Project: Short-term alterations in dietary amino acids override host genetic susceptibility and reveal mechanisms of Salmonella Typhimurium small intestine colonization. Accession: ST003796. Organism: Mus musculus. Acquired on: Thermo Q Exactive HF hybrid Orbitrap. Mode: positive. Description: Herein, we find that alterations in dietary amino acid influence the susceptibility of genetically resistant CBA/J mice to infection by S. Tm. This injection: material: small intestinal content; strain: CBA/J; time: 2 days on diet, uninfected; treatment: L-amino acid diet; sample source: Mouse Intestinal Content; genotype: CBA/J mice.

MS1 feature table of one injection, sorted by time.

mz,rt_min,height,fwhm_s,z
171.169,6.49,1.3e6,3,-
295.129,6.49,7.6e5,4,-
383.190,6.49,6.0e5,8,1
906.441,6.50,5.8e5,5,-
547.144,6.50,6.4e5,5,1
246.145,6.51,2.5e6,8,-
343.198,6.51,5.3e5,24,-
304.187,6.51,1.1e6,7,1
523.285,6.51,9.8e5,4,1
153.158,6.52,3.6e6,1,-
501.303,6.53,8.3e5,5,-
464.217,6.53,7.2e5,6,-
326.169,6.53,7.2e5,7,-
486.199,6.53,6.5e5,5,-
74.096,6.54,3.2e6,21,-
171.169,6.54,1.1e6,7,-
424.217,6.54,9.3e5,6,1
359.229,6.54,6.3e5,7,1
402.235,6.54,1.2e6,6,1
687.403,6.56,2.0e6,5,1
648.857,6.57,3.8e6,6,2
504.318,6.57,1.2e6,9,-
267.134,6.57,1.0e6,6,1
522.260,6.57,6.9e5,6,-
573.397,6.57,6.2e5,5,1
337.151,6.58,1.1e6,6,-
187.108,6.59,2.9e6,3,-
74.096,6.59,3.0e6,2,-
359.132,6.59,8.5e5,5,1
544.241,6.59,7.5e5,5,-
251.106,6.59,5.5e5,7,-
482.222,6.59,7.6e5,4,-
332.181,6.60,1.3e6,12,-
953.603,6.60,3.6e6,5,1
219.134,6.60,2.7e6,5,1
494.260,6.60,9.3e5,6,1
1044.570,6.60,5.5e5,5,1
253.118,6.61,1.1e6,11,1
312.153,6.61,7.7e5,7,1
261.145,6.61,2.6e6,5,1
294.164,6.61,7.8e5,3,-
460.240,6.61,6.6e5,5,1
644.434,6.62,1.7e6,5,-
290.171,6.62,1.1e6,8,1
1045.072,6.62,6.4e5,5,-
634.355,6.62,5.3e5,4,2
280.129,6.63,9.1e5,10,-
383.116,6.63,1.4e6,4,1
623.364,6.63,1.2e6,5,2
198.097,6.63,7.8e5,5,-
645.438,6.63,5.7e5,5,-
310.176,6.64,3.7e6,11,1
230.139,6.64,1.1e6,8,-
357.213,6.64,6.8e5,7,-
510.304,6.64,6.1e5,5,1
346.197,6.64,5.3e5,11,1
604.368,6.64,5.2e5,3,-
383.145,6.64,5.1e5,8,-
295.153,6.64,5.0e5,5,-
373.281,6.65,2.9e6,5,1
344.182,6.65,1.5e6,6,1
302.171,6.65,1.2e6,8,1
258.134,6.65,1.2e6,8,-
73.537,6.65,1.1e6,9,-
247.129,6.65,9.5e5,5,1
248.149,6.65,8.1e5,8,-
403.219,6.65,6.6e5,12,1
704.437,6.65,6.8e5,5,1
387.224,6.65,6.0e5,8,-
603.365,6.66,1.5e6,4,-
257.150,6.66,1.2e6,5,1
897.048,6.66,7.7e5,4,2
332.110,6.66,5.1e5,16,-
296.159,6.67,1.8e6,8,1
318.166,6.67,1.1e6,5,-
118.086,6.68,1.4e6,12,-
756.398,6.68,1.3e6,4,2
498.340,6.68,1.0e6,12,1
207.080,6.68,9.9e5,5,1
333.155,6.68,9.8e5,4,1
197.090,6.68,6.3e5,3,-
616.366,6.68,3.6e6,5,1
638.348,6.68,1.2e6,5,1
317.140,6.69,1.1e6,20,-
213.123,6.69,2.6e6,23,-
334.140,6.69,2.3e6,5,1
477.213,6.69,1.4e6,4,1
353.179,6.69,8.9e5,4,-
294.146,6.69,8.9e5,7,-
331.198,6.69,7.3e5,7,1
745.407,6.70,1.9e6,5,2
260.161,6.70,7.9e5,7,-
277.089,6.71,1.1e6,6,1
746.410,6.71,7.7e5,6,1
729.423,6.71,1.4e6,5,2
175.108,6.72,2.6e6,10,-
188.111,6.72,2.1e6,6,-
362.192,6.72,1.5e6,6,1
486.365,6.73,7.5e5,5,-
551.282,6.73,6.0e5,5,1
